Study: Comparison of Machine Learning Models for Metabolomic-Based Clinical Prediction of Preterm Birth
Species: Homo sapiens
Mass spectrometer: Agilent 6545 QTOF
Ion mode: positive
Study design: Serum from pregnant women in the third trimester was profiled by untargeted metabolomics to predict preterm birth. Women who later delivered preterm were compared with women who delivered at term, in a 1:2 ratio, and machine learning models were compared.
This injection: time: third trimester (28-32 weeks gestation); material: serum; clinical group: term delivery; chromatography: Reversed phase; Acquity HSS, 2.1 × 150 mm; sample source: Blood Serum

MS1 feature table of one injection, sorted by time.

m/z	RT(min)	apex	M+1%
126.549	5.63	5.7e2	-
172.028	5.64	2.0e3	-
611.359	5.64	1.2e3	-
201.096	5.64	9.7e2	-
155.107	5.64	7.7e2	-
127.112	5.64	7.0e2	-
136.056	5.64	5.6e2	-
186.221	5.66	1.1e3	-
303.119	5.66	5.6e2	-
177.089	5.66	3.0e3	-
191.031	5.66	7.6e2	-
234.112	5.67	2.0e3	-
419.224	5.67	1.4e3	26
142.122	5.67	1.3e3	-
184.206	5.67	7.8e2	-
273.120	5.67	7.4e2	-
235.130	5.67	6.0e2	-
300.159	5.68	6.5e2	-
122.097	5.68	6.2e2	-
181.120	5.69	7.6e2	-
139.112	5.69	7.2e2	-
655.385	5.69	5.6e2	-
205.084	5.69	2.7e3	14
220.130	5.70	8.3e2	-
475.207	5.71	2.0e3	28
488.342	5.72	1.3e3	27
207.159	5.72	2.9e3	-
267.156	5.72	1.1e3	-
224.185	5.73	9.0e2	-
247.154	5.73	7.5e2	-
280.165	5.74	6.7e2	-
151.070	5.76	1.2e3	-
135.117	5.76	7.8e2	-
224.127	5.76	5.8e2	-
227.165	5.77	1.0e3	-
263.185	5.77	9.4e2	-
250.164	5.77	7.2e2	-
153.127	5.77	1.6e3	-
463.250	5.77	1.5e3	-
310.201	5.77	1.4e3	-
301.118	5.77	9.2e2	-
315.177	5.77	7.2e2	-
98.984	5.78	2.7e3	-
355.126	5.78	2.0e3	20
155.047	5.78	7.8e2	-
309.227	5.78	1.2e3	-
164.070	5.79	6.0e2	-
357.188	5.80	4.4e3	15
265.104	5.80	1.3e3	-
532.368	5.80	9.7e2	-
309.130	5.80	9.2e2	-
301.161	5.80	6.1e2	-
314.232	5.81	1.2e3	-
169.086	5.81	1.2e3	-
421.222	5.81	9.8e2	-
203.104	5.81	9.0e2	-
507.276	5.81	7.3e2	-
206.116	5.81	6.1e2	-
123.081	5.82	2.3e3	-
200.128	5.82	1.3e3	-
238.142	5.82	9.3e2	-
269.099	5.82	9.1e2	-
327.177	5.82	8.5e2	-
251.089	5.82	2.6e3	14
172.028	5.82	2.3e3	-
274.141	5.82	2.1e3	-
241.141	5.82	2.0e3	-
156.068	5.82	7.3e2	-
201.048	5.82	5.7e2	-
71.086	5.83	1.6e3	-
246.130	5.83	1.0e3	-
225.110	5.83	9.1e2	-
112.991	5.83	6.8e2	-
311.146	5.83	2.8e3	18
296.107	5.83	1.0e3	36
217.086	5.83	7.7e2	-
220.087	5.83	5.7e2	-
432.164	5.84	6.9e2	-
331.617	5.84	6.7e2	-
341.190	5.84	6.1e2	-
469.192	5.84	6.0e2	-
203.110	5.84	5.8e2	-
425.212	5.84	3.3e3	18
307.158	5.84	3.1e3	26
343.067	5.84	3.0e3	11
281.097	5.84	2.5e3	12
212.098	5.84	2.5e3	25
155.038	5.84	2.4e3	-
419.194	5.84	2.4e3	-
219.090	5.84	1.9e3	25
161.065	5.84	1.6e3	-
107.966	5.84	1.3e3	-
324.136	5.84	1.2e3	-
403.228	5.84	1.1e3	-
117.091	5.84	1.1e3	-
298.172	5.84	1.0e3	-
263.057	5.84	8.8e2	-
456.141	5.84	8.4e2	-
332.120	5.84	7.5e2	-
314.148	5.84	6.3e2	-
90.976	5.84	6.1e2	-
529.258	5.84	5.7e2	-
321.122	5.85	2.6e3	14
229.076	5.85	1.9e3	-
273.071	5.85	1.3e3	-
457.169	5.85	1.2e3	-
131.930	5.85	6.6e2	-
533.187	5.85	5.9e2	-
297.172	5.85	3.9e3	38
291.052	5.85	3.3e3	-
455.171	5.85	3.2e3	-
297.062	5.85	2.0e3	-
223.049	5.85	1.9e3	-
360.057	5.85	1.4e3	-
345.158	5.85	8.4e2	-
189.050	5.85	7.1e2	-
140.068	5.85	6.5e2	-
259.100	5.85	5.9e2	-
245.047	5.85	5.7e2	-
202.113	5.86	2.8e3	38
235.092	5.87	2.6e3	-
203.065	5.87	1.1e3	-
327.143	5.87	6.8e2	-
420.197	5.87	5.6e2	-
283.151	5.89	2.3e3	13
196.131	5.89	1.1e3	-
581.350	5.89	3.7e3	27
329.193	5.89	3.1e3	12
173.054	5.89	5.9e2	-
241.104	5.90	2.5e3	14
237.110	5.90	1.8e3	-
265.104	5.90	1.3e3	-
274.658	5.90	1.3e3	29
281.135	5.90	1.1e3	-
129.090	5.90	7.2e2	-
179.599	5.90	1.3e3	25
290.044	5.90	1.1e3	-
404.195	5.90	8.0e2	-
245.115	5.90	5.7e2	-
136.056	5.91	1.4e3	-
123.081	5.92	2.4e3	-
156.138	5.92	1.3e3	-
181.123	5.92	1.0e3	-
105.051	5.92	7.6e2	-
576.394	5.92	7.0e2	-
167.107	5.92	6.1e2	-
301.118	5.93	1.1e3	-
207.099	5.93	4.3e3	10
355.126	5.93	3.5e3	15
279.156	5.94	2.3e3	-
229.141	5.94	1.6e3	-
551.303	5.94	8.1e2	-
179.105	5.94	1.7e3	-
374.214	5.95	1.5e3	-
273.167	5.95	1.4e3	-
245.174	5.95	6.5e2	-
414.305	5.96	7.8e2	-
464.190	5.96	6.3e2	-
223.130	5.96	3.2e3	-
625.375	5.96	2.2e3	28
293.135	5.96	1.7e3	19
223.094	5.96	9.8e2	-
152.016	5.97	1.5e3	-
195.099	5.98	2.2e3	-
157.122	5.98	9.2e2	-
139.112	5.98	1.7e3	-
209.079	5.98	1.3e3	-
219.098	5.99	1.2e3	-
310.200	5.99	6.3e2	-
144.139	6.00	1.7e3	-
287.183	6.00	1.5e3	-
224.127	6.00	7.7e2	-
240.099	6.00	6.4e2	-
595.329	6.00	6.6e2	-
346.196	6.01	8.0e2	48
288.217	6.02	9.3e2	-
295.151	6.03	2.0e3	17
149.024	6.03	1.6e3	-
280.019	6.03	1.4e3	-
302.000	6.03	5.6e2	-
669.402	6.04	1.2e3	-
458.331	6.04	1.1e3	-
257.136	6.04	7.0e2	-
271.150	6.05	2.9e3	-
203.104	6.05	4.3e3	10
181.123	6.06	1.2e3	-
295.190	6.06	7.6e2	-
713.426	6.06	5.6e2	-
247.154	6.08	3.7e3	-
291.118	6.08	2.5e3	-
177.149	6.08	1.7e3	-
101.096	6.08	6.6e2	-
309.130	6.08	2.0e3	17
163.568	6.08	2.0e3	19
261.107	6.09	1.5e3	-
143.054	6.09	1.1e3	-
285.102	6.09	9.8e2	-
142.122	6.09	6.6e2	-
368.209	6.10	9.7e2	-
236.127	6.11	1.1e3	-
317.193	6.11	1.1e3	-
251.125	6.11	2.6e3	-
239.162	6.11	2.2e3	18
319.115	6.11	6.6e2	-
253.104	6.11	6.0e2	-
283.151	6.13	3.7e3	15
178.086	6.13	1.2e3	-
253.141	6.14	3.1e3	13
433.239	6.14	6.7e2	-
225.110	6.15	1.6e3	-
247.092	6.15	1.2e3	-
255.120	6.15	1.2e3	-
390.222	6.15	8.8e2	-
241.074	6.15	7.8e2	-
224.081	6.15	7.5e2	-
141.554	6.16	1.9e3	-
202.099	6.16	1.4e3	-
502.357	6.16	1.3e3	-
185.117	6.16	1.0e3	-
139.112	6.16	6.6e2	-
150.091	6.16	6.4e2	-
277.104	6.16	5.8e2	-
182.118	6.17	9.2e2	-
296.148	6.17	6.2e2	-
285.095	6.18	1.9e3	-
412.235	6.18	6.9e2	-
265.141	6.19	1.5e3	-
343.172	6.19	6.1e2	-
233.076	6.19	9.8e2	-
211.094	6.20	2.2e3	-
303.119	6.20	1.8e3	16
347.159	6.20	1.7e3	20
125.096	6.20	1.1e3	-
134.547	6.20	6.1e2	-
277.141	6.20	1.7e3	-
546.383	6.20	1.0e3	-
233.114	6.22	3.8e3	14
209.079	6.22	9.6e2	-
81.521	6.22	7.3e2	-
211.133	6.22	7.0e2	-
477.266	6.23	9.2e2	30
238.108	6.24	1.4e3	-
236.128	6.24	1.2e3	-
361.219	6.24	8.7e2	-
434.247	6.24	5.7e2	-
122.097	6.24	5.6e2	-
302.232	6.24	1.7e3	24
325.161	6.24	9.4e2	-
357.188	6.25	3.3e3	14
132.004	6.25	1.4e3	-
239.162	6.25	2.9e3	17
241.141	6.25	1.8e3	-
237.110	6.26	3.3e3	-
305.135	6.26	9.5e2	-
341.193	6.26	6.0e2	-
180.048	6.27	8.4e2	-
590.409	6.27	8.3e2	-
183.149	6.27	2.1e3	-
231.099	6.28	1.1e3	-
141.091	6.28	5.9e2	-
197.079	6.29	1.9e3	-
225.146	6.29	1.1e3	-
285.130	6.29	9.3e2	-
264.157	6.30	1.3e3	-
249.109	6.31	2.2e3	-
289.102	6.31	9.0e2	-
639.391	6.31	4.1e3	-
255.119	6.31	1.0e3	-
521.292	6.31	8.6e2	-
634.435	6.31	6.3e2	-
227.127	6.32	1.2e3	-
105.033	6.32	1.0e3	-
302.032	6.32	7.5e2	-
223.094	6.33	1.7e3	-
640.394	6.33	9.7e2	-
242.175	6.33	7.9e2	-
235.130	6.33	2.8e3	-
261.110	6.34	2.2e3	17
323.145	6.34	8.7e2	-
326.982	6.34	6.3e2	-
405.245	6.35	5.7e2	-
565.318	6.35	8.8e2	-
363.216	6.36	2.8e3	25
177.091	6.36	7.1e2	-
353.203	6.36	1.4e3	-
117.070	6.37	7.2e2	-
299.146	6.37	1.7e3	15
208.075	6.37	8.5e2	-
209.115	6.38	2.9e3	10
683.417	6.38	1.9e3	30
279.156	6.38	2.4e3	-
222.146	6.38	2.1e3	16
252.157	6.38	1.5e3	-
130.065	6.38	9.6e2	-
235.094	6.39	2.3e3	13
190.086	6.39	1.8e3	-
609.344	6.40	8.2e2	-
197.115	6.40	9.1e2	-
242.114	6.40	6.5e2	-
157.077	6.41	1.1e3	-
375.217	6.42	1.9e3	40
285.131	6.42	3.9e3	13
212.037	6.42	5.7e2	-
255.192	6.43	1.7e3	-
727.443	6.43	9.4e2	37
337.162	6.43	3.0e3	18
121.088	6.44	7.5e2	-
105.033	6.44	6.2e2	-
122.097	6.45	3.0e3	-
265.104	6.45	8.4e2	-
310.221	6.45	7.0e2	-
243.157	6.45	2.5e3	14
195.099	6.46	2.9e3	10
293.195	6.47	1.6e3	-
279.120	6.47	1.1e3	-
245.131	6.47	7.6e2	-
250.141	6.47	5.8e2	-
329.156	6.47	1.6e3	17
397.229	6.47	1.4e3	-
653.370	6.47	5.8e2	-
246.243	6.48	2.4e3	16
241.104	6.48	1.1e3	-
419.744	6.48	6.2e2	-
241.177	6.49	7.1e2	-
394.752	6.49	5.7e2	-
433.276	6.49	2.5e3	22
192.108	6.50	7.2e2	-
397.731	6.50	5.8e2	-
416.765	6.51	6.0e2	-
419.243	6.51	1.4e3	-
314.232	6.52	1.5e3	-
302.032	6.52	2.2e3	-
339.177	6.52	9.9e2	-
238.178	6.53	2.2e3	14
304.028	6.53	1.2e3	-
267.157	6.53	8.1e2	-
123.092	6.53	6.6e2	-
219.174	6.54	9.9e2	-
382.206	6.54	5.7e2	-
477.302	6.55	4.1e3	23
441.255	6.55	1.0e3	-
287.183	6.55	9.9e2	-
193.120	6.56	2.6e3	-
432.256	6.56	1.8e3	-
297.130	6.56	1.7e3	-
291.120	6.57	7.2e2	-
522.332	6.57	1.3e3	-
463.269	6.57	8.2e2	-
227.104	6.58	1.5e3	-
294.167	6.58	6.8e2	-
404.220	6.58	5.9e2	-
267.120	6.58	3.0e3	15
253.141	6.58	2.5e3	-
219.099	6.58	1.1e3	-
107.085	6.58	9.4e2	-
259.130	6.58	5.9e2	-
122.096	6.59	1.9e3	-
516.373	6.59	8.4e2	-
263.125	6.59	2.9e3	-
347.159	6.59	6.8e2	-
369.187	6.60	5.7e2	-
387.235	6.61	2.0e3	21
144.138	6.61	1.9e3	-
228.160	6.61	6.9e2	-
208.133	6.61	6.0e2	-
236.162	6.61	5.7e2	-
311.109	6.61	9.5e2	-
211.133	6.61	8.2e2	-
261.169	6.62	2.6e3	14
243.159	6.62	2.9e3	14
145.539	6.62	1.5e3	-
170.576	6.62	1.3e3	-
178.122	6.62	5.8e2	-
249.043	6.62	5.7e2	-
331.209	6.63	2.1e3	-
285.165	6.63	2.1e3	14
305.134	6.63	1.7e3	-
193.086	6.63	1.0e3	-
560.399	6.63	7.9e2	-
151.075	6.63	7.2e2	-
485.281	6.63	6.4e2	-
263.161	6.63	3.9e3	15
125.025	6.63	1.5e3	-
214.144	6.63	1.4e3	-
156.139	6.64	1.0e3	-
285.131	6.65	2.5e3	14
369.145	6.66	8.1e2	-
142.563	6.67	1.2e3	-
604.425	6.67	8.1e2	-
401.168	6.67	2.7e3	19
227.126	6.68	1.3e3	-
183.102	6.68	3.8e3	-
109.101	6.68	2.5e3	-
654.410	6.68	1.1e3	-
289.096	6.68	9.0e2	-
131.002	6.68	7.0e2	-
311.146	6.69	1.2e3	-
205.084	6.69	9.4e2	-
653.407	6.70	4.1e3	-
170.154	6.70	9.0e2	-
